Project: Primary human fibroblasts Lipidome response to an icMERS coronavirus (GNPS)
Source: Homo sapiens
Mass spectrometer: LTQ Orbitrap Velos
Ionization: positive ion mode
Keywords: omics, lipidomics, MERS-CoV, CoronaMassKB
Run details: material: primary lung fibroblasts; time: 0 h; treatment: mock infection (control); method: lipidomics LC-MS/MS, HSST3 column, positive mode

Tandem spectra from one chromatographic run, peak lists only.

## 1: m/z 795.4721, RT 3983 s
421.4621/1.00
403.4814/0.45
777.8236/0.30
778.5355/0.27
776.8191/0.16
739.7668/0.15
340.0097/0.14
654.6692/0.13
264.2653/0.12
615.7344/0.11
614.6658/0.11
736.7281/0.05
735.5106/0.04
633.8166/0.04

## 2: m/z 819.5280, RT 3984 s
463.4856/1.00
445.5139/0.60
801.8713/0.20
802.5898/0.20
321.9525/0.19
800.9795/0.17
184.0098/0.17
634.6941/0.05
759.6298/0.04
678.8395/0.04
760.7687/0.03
185.0853/0.03
464.3278/0.03
462.1559/0.03

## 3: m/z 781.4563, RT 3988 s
407.4399/1.00
389.4738/0.40
764.5428/0.24
763.8929/0.17
340.0200/0.15
763.0631/0.09
721.5992/0.07
725.8229/0.07
656.7841/0.05
392.3266/0.05
722.7291/0.04
746.7775/0.04
408.0771/0.03
640.7334/0.03

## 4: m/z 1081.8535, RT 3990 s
473.3738/1.00
1064.1444/0.97
1063.2661/0.69
606.7495/0.69
781.6569/0.62
1022.0442/0.44
1050.1482/0.40
605.7465/0.40
1065.0253/0.39
474.3377/0.37
475.4077/0.33
604.7140/0.29
449.3789/0.29
813.6698/0.28

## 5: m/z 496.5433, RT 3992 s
479.5865/1.00
440.3086/0.87
268.3383/0.65
296.3494/0.52
240.2962/0.43
439.3238/0.18
338.4072/0.13
441.3736/0.11
184.0880/0.10
436.3735/0.08
352.4039/0.08
283.2618/0.07
461.4579/0.06
272.2831/0.06

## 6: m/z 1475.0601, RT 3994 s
873.5422/1.00
898.5631/0.61
900.6350/0.53
874.6089/0.50
899.5708/0.48
872.5779/0.44
875.6405/0.40
882.7065/0.40
897.6246/0.36
871.6525/0.34
879.6483/0.28
853.6022/0.26
880.6921/0.26
855.5715/0.25

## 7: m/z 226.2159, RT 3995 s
167.1774/1.00
100.1330/0.53
166.1101/0.44
150.1754/0.31
208.2178/0.30
141.1474/0.26
209.1598/0.22
168.1360/0.14
169.1322/0.06
122.1172/0.06
191.2222/0.03
152.1415/0.02
141.9938/0.02
209.8700/0.02

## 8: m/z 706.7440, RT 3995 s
184.0728/1.00
706.7524/0.11
580.3619/0.05
123.1163/0.03
454.2212/0.03
109.1010/0.02
97.1012/0.02
688.7065/0.02
95.0853/0.02
185.0765/0.02
453.2162/0.01
124.9997/0.01
111.1169/0.01
137.1319/0.01

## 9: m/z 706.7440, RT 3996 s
688.8141/1.00
689.7620/0.61
184.0411/0.36
648.7003/0.26
580.4453/0.18
687.8827/0.11
646.7863/0.10
565.6694/0.07
579.5041/0.07
670.8309/0.06
660.8856/0.06
671.8198/0.05
581.3638/0.05
590.6683/0.04

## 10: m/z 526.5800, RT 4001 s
507.7653/1.00
508.7663/0.14

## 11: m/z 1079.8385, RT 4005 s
1048.0502/1.00
1062.0682/0.71
554.8579/0.45
473.5009/0.43
553.7405/0.43
779.5546/0.31
474.4538/0.28
667.4301/0.26
505.4749/0.24
525.6013/0.24
526.7699/0.24
1061.1089/0.23
527.7311/0.18
1022.0682/0.18

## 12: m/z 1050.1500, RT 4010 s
525.5792/1.00
524.5757/0.50
526.5825/0.50
268.2993/0.02
296.3305/0.02
507.5670/0.02
269.3028/0.02
297.3338/0.02
473.3499/0.01

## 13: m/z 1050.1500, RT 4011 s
525.6841/1.00
526.6731/0.54
524.7211/0.52
1032.0610/0.03
628.6603/0.02
473.3931/0.01
627.6526/0.01

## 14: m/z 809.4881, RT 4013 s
435.5090/1.00
417.5103/0.46
792.5870/0.19
340.0673/0.17
791.9264/0.08
790.9313/0.03
750.7738/0.02
749.7310/0.02
753.7511/0.02
436.3597/0.02
434.0067/0.01

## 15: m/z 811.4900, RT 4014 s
435.4732/1.00
794.2480/0.98
437.4967/0.94
436.5192/0.56
417.4834/0.53
419.4749/0.47
751.5985/0.39
752.6525/0.33
418.4952/0.25
184.0163/0.19
339.9529/0.19
792.8314/0.19
342.0864/0.14
341.0694/0.07

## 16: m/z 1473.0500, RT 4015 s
877.6163/1.00
878.5693/0.81
1455.4938/0.73
897.6361/0.72
881.5953/0.60
898.6384/0.59
879.5825/0.54
869.6221/0.35
853.6422/0.35
1217.0027/0.32
1191.1063/0.31
894.6512/0.31
899.6378/0.30
872.6284/0.30

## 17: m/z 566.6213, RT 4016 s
300.3519/1.00
549.6277/0.91
548.6885/0.32
282.2865/0.28
309.3257/0.17
281.2952/0.14
267.2997/0.11
310.3491/0.11
298.3324/0.10
536.6932/0.07
547.6880/0.07
328.3702/0.07
327.3313/0.07
299.3141/0.05

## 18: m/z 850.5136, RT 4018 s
832.9301/1.00
791.7550/0.54
832.0388/0.35
184.1446/0.33
833.9226/0.21
794.8259/0.20
763.6516/0.19
815.8290/0.18
709.8159/0.17
791.0616/0.17
819.0475/0.12
788.0260/0.12
606.6491/0.11
804.9517/0.10

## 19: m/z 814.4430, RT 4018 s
184.0136/1.00
796.9506/0.67
795.9181/0.66
797.8876/0.65
629.6667/0.49
521.6203/0.48
543.6303/0.31
569.5618/0.22
547.6632/0.17
185.0006/0.15
754.9203/0.15
476.5252/0.13
755.9489/0.12
673.7902/0.08

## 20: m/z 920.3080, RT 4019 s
221.0838/1.00
225.0423/0.89
184.0728/0.66
149.0445/0.60
239.0943/0.60
299.0609/0.48
281.0503/0.32
295.1024/0.29
167.0550/0.15
355.0690/0.13
369.1208/0.10
207.0318/0.07
313.1127/0.06
209.0110/0.04

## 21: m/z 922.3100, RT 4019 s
184.0729/1.00
221.0839/0.81
225.0424/0.80
149.0445/0.58
239.0943/0.49
299.0609/0.35
281.0504/0.21
295.1021/0.19
222.0845/0.18
167.0549/0.17
226.0427/0.16
300.0617/0.13
227.0385/0.13
223.0808/0.12

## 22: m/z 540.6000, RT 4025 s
540.5982/1.00
521.5849/0.07
297.3341/0.04
283.3186/0.04
296.3306/0.03
282.3151/0.03
232.1692/0.02
522.5870/0.02

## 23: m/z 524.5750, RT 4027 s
506.6985/1.00
507.6928/0.07

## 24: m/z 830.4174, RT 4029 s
689.7532/1.00
184.0149/0.23
811.9421/0.20
812.9280/0.18
771.8743/0.06
770.8967/0.06
769.9720/0.04
772.8435/0.03
813.9375/0.03
185.0274/0.02
783.8855/0.02
794.8989/0.02
774.8234/0.02
644.9221/0.02

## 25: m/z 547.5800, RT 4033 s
529.6520/1.00
530.5543/0.32
151.1413/0.17
379.4580/0.16
463.6823/0.14
474.5580/0.14
435.4790/0.14
393.4692/0.13
477.7151/0.13
351.4361/0.11
193.1698/0.11
337.4001/0.10
491.5945/0.09
123.1023/0.09

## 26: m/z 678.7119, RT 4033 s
678.7112/1.00
366.3726/0.18
352.3929/0.18
660.7013/0.11
661.7045/0.06
367.3757/0.05
353.3964/0.04
356.3882/0.03
338.3774/0.01
370.3672/0.01
357.3911/0.01
662.7171/0.01
217.1219/0.01

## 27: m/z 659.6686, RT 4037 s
641.7347/1.00
393.3716/0.12
365.3621/0.11
351.3169/0.10
623.7079/0.10
449.4029/0.09
323.2909/0.08
337.3178/0.08
379.3865/0.08
601.6554/0.08
477.5216/0.08
407.4344/0.08
603.6714/0.08
309.3848/0.08

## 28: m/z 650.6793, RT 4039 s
632.7780/1.00
323.3710/0.23
326.3792/0.18
295.3166/0.18
633.7177/0.16
354.4205/0.14
340.3907/0.08
368.4264/0.04
631.8116/0.04
592.7098/0.03
328.3893/0.03
590.6882/0.03
351.3978/0.02
537.6351/0.02

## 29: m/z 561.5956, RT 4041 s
543.6562/1.00
477.5677/0.17
421.4875/0.16
505.6896/0.16
393.4665/0.14
379.4125/0.14
338.3934/0.13
323.3555/0.12
165.1601/0.12
365.4056/0.12
337.3928/0.11
491.5901/0.11
351.4070/0.11
309.3364/0.10

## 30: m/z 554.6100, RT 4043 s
535.9008/1.00
536.8419/0.05

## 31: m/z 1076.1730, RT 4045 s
552.6067/1.00
524.5759/0.97
553.6100/0.87
525.5793/0.82
296.3304/0.36
268.2993/0.14
297.3339/0.13
506.5645/0.06
534.5971/0.05
269.3026/0.05
535.6000/0.04
507.5683/0.04
300.3255/0.04
538.5909/0.04

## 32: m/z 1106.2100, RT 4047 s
553.6100/1.00
552.6067/0.51
554.6130/0.49
296.3304/0.04
297.3342/0.03
535.6000/0.01

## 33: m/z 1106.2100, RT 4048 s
553.7318/1.00
552.8062/0.52
554.6610/0.49
555.4315/0.03

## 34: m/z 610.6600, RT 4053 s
355.0689/1.00
221.0837/0.20
299.0608/0.16
285.0088/0.16
239.0941/0.11
281.0500/0.11
415.0353/0.10
286.2158/0.10
149.0443/0.09
400.9828/0.08
591.6619/0.05
418.9948/0.04
300.3255/0.04
489.0534/0.04

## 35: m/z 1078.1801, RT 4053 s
553.6099/1.00
525.5792/0.96
554.6131/0.53
524.5757/0.51
552.6067/0.47
526.5825/0.45
296.3304/0.06
297.3337/0.04
268.2993/0.02
473.3501/0.02
269.3029/0.02
535.5991/0.02
507.5687/0.01

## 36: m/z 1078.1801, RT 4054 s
553.7273/1.00
525.7063/0.89
552.7616/0.55
524.7366/0.53
554.6761/0.45
526.6940/0.39
555.4200/0.02
473.4539/0.01
507.7752/0.01

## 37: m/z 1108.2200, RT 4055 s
554.6129/1.00
555.6163/0.73
553.6095/0.66
297.3336/0.24
556.6188/0.18
552.6064/0.17
296.3300/0.16
298.3373/0.13
536.6017/0.06
535.5968/0.04
537.6077/0.04
299.3402/0.02
301.3289/0.02
300.3228/0.02

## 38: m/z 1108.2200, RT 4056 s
554.7101/1.00
555.6593/0.69
553.8029/0.68
556.6459/0.18
552.8046/0.18
557.3827/0.01

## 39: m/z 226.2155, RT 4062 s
167.1369/1.00
86.0793/0.66
166.1021/0.54
100.0933/0.42
208.1438/0.41
141.1846/0.34
150.1118/0.32
209.1206/0.25
123.0740/0.16
168.1898/0.10
180.1342/0.07
184.1864/0.04
169.1594/0.04
190.1330/0.04

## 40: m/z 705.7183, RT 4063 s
687.7978/1.00
574.6765/0.38
686.8387/0.29
579.3748/0.25
688.7520/0.18
669.8383/0.13
184.0270/0.11
645.7343/0.11
398.4328/0.09
673.7869/0.07
580.4583/0.06
647.7158/0.05
677.9073/0.04
631.7602/0.04

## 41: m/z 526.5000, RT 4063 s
526.4968/1.00
507.5687/0.06
297.3339/0.06
269.3028/0.06
268.2992/0.05
296.3302/0.04
508.5718/0.01

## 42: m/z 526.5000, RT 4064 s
507.6883/1.00
508.6868/0.29
297.3516/0.21
269.3141/0.20
296.3570/0.13
268.3121/0.11

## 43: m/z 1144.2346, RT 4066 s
592.7051/1.00
1126.2167/0.44
552.6855/0.42
759.7819/0.20
1112.0559/0.18
593.6144/0.08
891.8147/0.08
892.7473/0.06
515.5947/0.06
533.4924/0.05
1059.9751/0.05
1127.2336/0.05
532.4114/0.05
802.9226/0.05

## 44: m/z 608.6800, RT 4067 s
300.3253/1.00
356.3879/0.45
296.3305/0.42
352.3928/0.26
590.6613/0.18
282.3149/0.12
338.3771/0.07
328.3563/0.04
324.3611/0.03
95.0854/0.02
97.1011/0.02

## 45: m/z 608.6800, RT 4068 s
300.3547/1.00
590.7733/0.70
296.3693/0.21
591.6902/0.14
548.6528/0.12
282.3278/0.08
552.4595/0.07
589.8286/0.04
301.3520/0.03

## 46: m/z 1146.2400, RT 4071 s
594.7803/1.00
552.7374/0.52
1128.2294/0.11
1114.1473/0.06
593.8190/0.06
759.7268/0.04
538.8171/0.03
608.8158/0.03
553.6806/0.03
595.6921/0.02
592.8826/0.02
1086.2520/0.02
541.6307/0.02
894.8420/0.02

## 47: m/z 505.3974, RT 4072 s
487.5473/1.00
488.5183/0.14
447.4948/0.10
393.4631/0.09
449.5345/0.08
417.2980/0.07
151.1999/0.07
283.0088/0.07
486.5105/0.06
281.1539/0.06
469.3994/0.06
445.3918/0.06
361.4364/0.05
266.3213/0.05

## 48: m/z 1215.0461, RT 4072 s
1197.2289/1.00
1183.1730/0.89
562.5437/0.43
1155.1304/0.41
663.9852/0.39
610.5987/0.38
588.5494/0.36
1179.5084/0.28
612.6842/0.24
561.6426/0.24
653.6917/0.23
1129.2745/0.21
613.7487/0.21
1170.9425/0.21

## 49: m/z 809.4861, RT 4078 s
435.4721/1.00
417.4943/0.52
750.6633/0.45
791.9238/0.28
791.0903/0.23
792.6381/0.21
749.6693/0.18
340.0210/0.16
184.0428/0.09
753.7214/0.07
751.6530/0.05
527.4501/0.04
555.5381/0.04
748.9489/0.04

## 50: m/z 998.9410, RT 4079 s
184.0728/1.00
746.5103/0.31
747.5170/0.10
745.5031/0.10
594.6359/0.07
267.9573/0.06
635.3499/0.05
984.2603/0.05
115.8825/0.05
665.9685/0.05
257.8363/0.05
592.2338/0.05
889.3904/0.05
203.2248/0.05

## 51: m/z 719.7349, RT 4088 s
701.8618/1.00
578.6569/0.47
700.8512/0.30
702.8998/0.29
659.7427/0.16
683.9196/0.13
661.7711/0.08
660.8195/0.08
687.9037/0.07
663.8350/0.07
184.1713/0.06
684.9482/0.06
593.5973/0.05
673.8429/0.05

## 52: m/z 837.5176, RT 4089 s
340.0661/1.00
778.7675/0.96
820.7039/0.91
819.9546/0.58
462.7665/0.37
652.7340/0.12
781.0807/0.12
818.8412/0.12
654.8381/0.10
319.3971/0.10
349.4045/0.09
781.9335/0.09
293.2849/0.07
777.7589/0.07

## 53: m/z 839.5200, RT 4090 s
465.5294/1.00
463.5070/0.87
792.6969/0.54
464.5593/0.52
447.5013/0.51
445.5131/0.47
779.7156/0.45
446.5199/0.34
821.9331/0.32
780.7107/0.32
762.6271/0.32
822.6228/0.29
821.0018/0.20
340.0110/0.11

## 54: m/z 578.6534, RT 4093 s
560.6125/1.00
294.3150/0.87
324.3619/0.84
561.6163/0.30
322.3468/0.30
296.3306/0.27
268.2993/0.22

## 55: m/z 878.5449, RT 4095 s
860.8992/1.00
597.5761/0.55
859.8799/0.41
598.5573/0.31
595.6813/0.28
861.8699/0.23
737.6877/0.17
819.7959/0.16
184.1353/0.16
596.5659/0.14
599.6135/0.14
523.5800/0.13
819.0684/0.12
820.8213/0.12

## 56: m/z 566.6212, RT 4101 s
548.7685/1.00
549.7510/0.17
310.3701/0.17
282.3508/0.15
547.7142/0.07
267.3186/0.06
298.3634/0.05

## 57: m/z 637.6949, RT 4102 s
637.7036/1.00
591.6238/0.25
259.2052/0.07
300.3262/0.05
619.6494/0.04
581.2372/0.03
301.3288/0.02
95.0854/0.02
106.8999/0.02
552.5942/0.02
272.2925/0.02
525.1824/0.01
431.1909/0.01
567.6263/0.01

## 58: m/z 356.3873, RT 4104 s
339.3071/1.00
297.2273/0.09
296.1831/0.06
298.2461/0.05
267.1147/0.05
321.3911/0.05
314.2100/0.05
340.2694/0.04
320.3153/0.04
295.1695/0.03
341.1566/0.03
268.1424/0.03
313.3056/0.03
97.1333/0.02

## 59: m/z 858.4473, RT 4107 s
184.0728/1.00
839.8730/0.07
207.9987/0.07
123.1165/0.05
109.1008/0.05
840.8690/0.04
111.1169/0.04
771.4857/0.04
146.9810/0.04
589.5767/0.03
95.0851/0.03
185.0767/0.03
675.5360/0.03
106.9020/0.02

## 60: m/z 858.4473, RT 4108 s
717.7990/1.00
840.0107/0.88
840.9297/0.86
798.8514/0.20
841.7909/0.18
184.0524/0.16
799.7695/0.14
797.7671/0.14
559.6625/0.08
822.9650/0.08
601.7194/0.07
800.8938/0.07
803.0142/0.07
821.9032/0.06

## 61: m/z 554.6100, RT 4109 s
554.6137/1.00
297.3342/0.35
296.3309/0.26
535.6006/0.16
536.6044/0.06
298.3376/0.05
301.3292/0.04
300.3256/0.03

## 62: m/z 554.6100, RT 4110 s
535.8824/1.00
536.8618/0.05
298.2126/0.02

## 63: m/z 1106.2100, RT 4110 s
553.6096/1.00
552.6061/0.51
554.6125/0.49
296.3299/0.04
297.3338/0.03
535.5978/0.02

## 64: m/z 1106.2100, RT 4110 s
553.7181/1.00
552.7499/0.51
554.6680/0.50
555.4154/0.02

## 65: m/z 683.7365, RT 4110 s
553.6100/1.00
552.6070/0.20
132.1381/0.18
133.1413/0.03
296.3303/0.02
297.3340/0.02
535.6001/0.01
359.0275/0.01

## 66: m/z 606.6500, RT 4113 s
340.3782/1.00
284.2936/0.72
356.4355/0.26
300.3392/0.25
588.7258/0.18
589.7066/0.05
326.3768/0.04
350.4216/0.04
587.7405/0.03
285.0645/0.03
338.3810/0.03
341.2017/0.02
298.3392/0.02
324.3878/0.02

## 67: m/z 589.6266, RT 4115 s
571.6824/1.00
505.5872/0.15
463.5161/0.14
477.5806/0.14
449.5298/0.12
151.1153/0.11
379.4177/0.11
351.3954/0.10
393.4499/0.10
519.6856/0.09
533.6403/0.09
337.3958/0.08
193.1750/0.08
365.4171/0.08

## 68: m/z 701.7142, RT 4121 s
683.8002/1.00
682.8878/0.09
643.6375/0.09
665.8167/0.09
337.3688/0.09
351.3512/0.09
435.4903/0.09
449.4896/0.08
393.4190/0.08
365.3978/0.08
407.4431/0.07
684.7496/0.07
309.3172/0.07
379.4363/0.07

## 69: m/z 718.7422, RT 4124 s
701.8083/1.00
700.8499/0.48
577.6147/0.32
699.8820/0.11
683.8145/0.09
686.8367/0.06
660.7577/0.06
662.8455/0.05
184.0647/0.04
682.8275/0.04
658.7268/0.04
690.8977/0.03
685.8804/0.03
661.7782/0.03

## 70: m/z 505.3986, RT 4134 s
487.4711/1.00
488.4249/0.19
463.3793/0.12
445.3505/0.10
151.1580/0.09
469.5341/0.09
431.4810/0.09
253.1423/0.08
429.4485/0.08
417.2824/0.07
447.3707/0.07
379.4451/0.07
486.7683/0.06
283.0819/0.06

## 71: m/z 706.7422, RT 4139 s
706.7393/1.00
671.7870/0.99
689.7970/0.32
688.8342/0.26
653.8081/0.12
632.7821/0.06
687.8433/0.05
622.8103/0.05
184.0562/0.03
382.4137/0.03
672.7610/0.02
646.6138/0.02
648.7571/0.02
674.8063/0.02

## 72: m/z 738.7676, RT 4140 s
720.8241/1.00
607.8682/0.60
721.8450/0.32
703.7786/0.19
682.8185/0.18
680.8035/0.17
685.8555/0.15
673.8788/0.14
378.3889/0.13
719.9563/0.12
678.6702/0.10
681.8174/0.10
650.7787/0.09
606.8341/0.09

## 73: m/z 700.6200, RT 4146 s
683.7029/1.00
682.8301/0.81
681.8348/0.36
568.7519/0.33
554.7283/0.17
569.7435/0.17
582.7727/0.13
642.6664/0.12
567.7877/0.11
572.6795/0.10
583.8794/0.08
640.6954/0.07
537.6026/0.06
602.7787/0.06

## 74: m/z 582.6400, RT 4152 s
564.1018/1.00
563.3505/0.35
325.7897/0.14
324.7594/0.14
296.7470/0.12
297.7791/0.11
353.8943/0.10
352.7595/0.08
565.0197/0.08
268.7651/0.06
269.7844/0.05
300.7393/0.01
328.7311/0.01

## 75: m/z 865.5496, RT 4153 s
491.5653/1.00
473.5675/0.61
848.0536/0.12
340.1097/0.10
848.7412/0.08
492.2749/0.03
806.6841/0.03
846.9290/0.02
361.4323/0.02
377.4353/0.02
375.4548/0.02
489.7311/0.01
807.8660/0.01
493.0848/0.01

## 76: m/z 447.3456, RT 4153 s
289.1199/1.00
141.1197/0.74
307.2208/0.38
85.1125/0.22
99.1355/0.18
149.0609/0.06
431.1655/0.05
429.4604/0.04
289.9512/0.02
83.1079/0.02
430.5250/0.01

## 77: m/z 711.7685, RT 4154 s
580.6382/1.00
132.1381/0.20
581.6422/0.13
562.6283/0.02
296.3306/0.01
324.3618/0.01

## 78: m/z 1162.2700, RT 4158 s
581.6404/1.00
582.6440/0.51
580.6374/0.49
563.6296/0.02
296.3304/0.01
562.6233/0.01
564.6353/0.01
324.3604/0.01

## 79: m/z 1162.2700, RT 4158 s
581.7747/1.00
580.8815/0.53
582.6789/0.49
583.6337/0.02

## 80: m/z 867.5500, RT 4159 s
493.5609/1.00
491.4948/0.86
475.5802/0.65
473.5538/0.58
492.5813/0.58
850.0050/0.45
849.0560/0.28
850.6637/0.28
807.8319/0.19
339.9073/0.15
782.6808/0.13
809.8823/0.11
808.7980/0.10
341.0214/0.07

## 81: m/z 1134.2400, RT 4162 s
581.6407/1.00
553.6097/0.90
582.6447/0.48
552.6063/0.47
580.6378/0.45
554.6128/0.41
296.3302/0.06
297.3333/0.04
563.6302/0.02
535.5967/0.02
324.3601/0.02

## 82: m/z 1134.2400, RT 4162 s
581.7426/1.00
553.7041/0.90
582.7092/0.51
552.7305/0.48
580.7684/0.45
554.6735/0.41
583.4646/0.02
555.3853/0.02

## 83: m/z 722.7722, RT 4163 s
705.8353/1.00
687.8627/0.48
704.9501/0.35
669.9196/0.19
647.8759/0.09
703.9576/0.09
663.0365/0.06
686.6833/0.04
646.7346/0.03
659.8212/0.02
661.7521/0.02
667.7169/0.02
663.7833/0.02
664.7086/0.02

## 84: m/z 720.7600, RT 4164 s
703.8359/1.00
702.9984/0.54
685.8383/0.31
701.9774/0.14
325.3234/0.07
605.7047/0.06
353.3301/0.06
579.6334/0.06
283.2765/0.06
381.3807/0.06
409.5001/0.05
297.3491/0.05
339.3777/0.05
662.8140/0.05

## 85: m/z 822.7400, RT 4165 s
551.5876/1.00
550.6059/0.84
549.5994/0.65
577.6119/0.35
548.5992/0.33
523.5564/0.32
805.8618/0.29
522.5767/0.24
576.6333/0.24
524.5723/0.20
525.5936/0.19
804.9919/0.11
547.6031/0.09
579.6183/0.09

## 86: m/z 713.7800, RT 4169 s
582.7312/1.00
581.7678/0.83
580.7660/0.13
695.8774/0.05
583.7125/0.03
694.8048/0.02

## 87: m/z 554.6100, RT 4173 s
535.8797/1.00
536.8652/0.05

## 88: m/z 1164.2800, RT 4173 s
582.6443/1.00
581.6404/0.68
583.6477/0.64
584.6505/0.17
580.6379/0.16
297.3336/0.08
325.3649/0.08
564.6348/0.07
296.3308/0.06
324.3610/0.06
326.3687/0.05
563.6299/0.05
565.6384/0.04
353.3958/0.04

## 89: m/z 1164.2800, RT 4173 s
582.7714/1.00
583.7521/0.66
581.7978/0.65
580.8453/0.18
584.7539/0.18
564.8361/0.01
1146.2452/0.01

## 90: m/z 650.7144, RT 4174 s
633.7622/1.00
632.8936/0.49
310.3448/0.35
323.3131/0.26
295.2942/0.23
356.4132/0.12
398.3881/0.11
300.3742/0.10
328.3479/0.09
631.9349/0.05
153.0740/0.04
326.3982/0.04
324.3546/0.04
370.3891/0.04

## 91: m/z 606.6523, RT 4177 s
588.7604/1.00
352.4370/0.13
294.3397/0.10
356.4374/0.08
587.7924/0.07
589.7279/0.07
350.4272/0.06
300.3263/0.06
296.3539/0.04
340.4044/0.04
577.7637/0.04
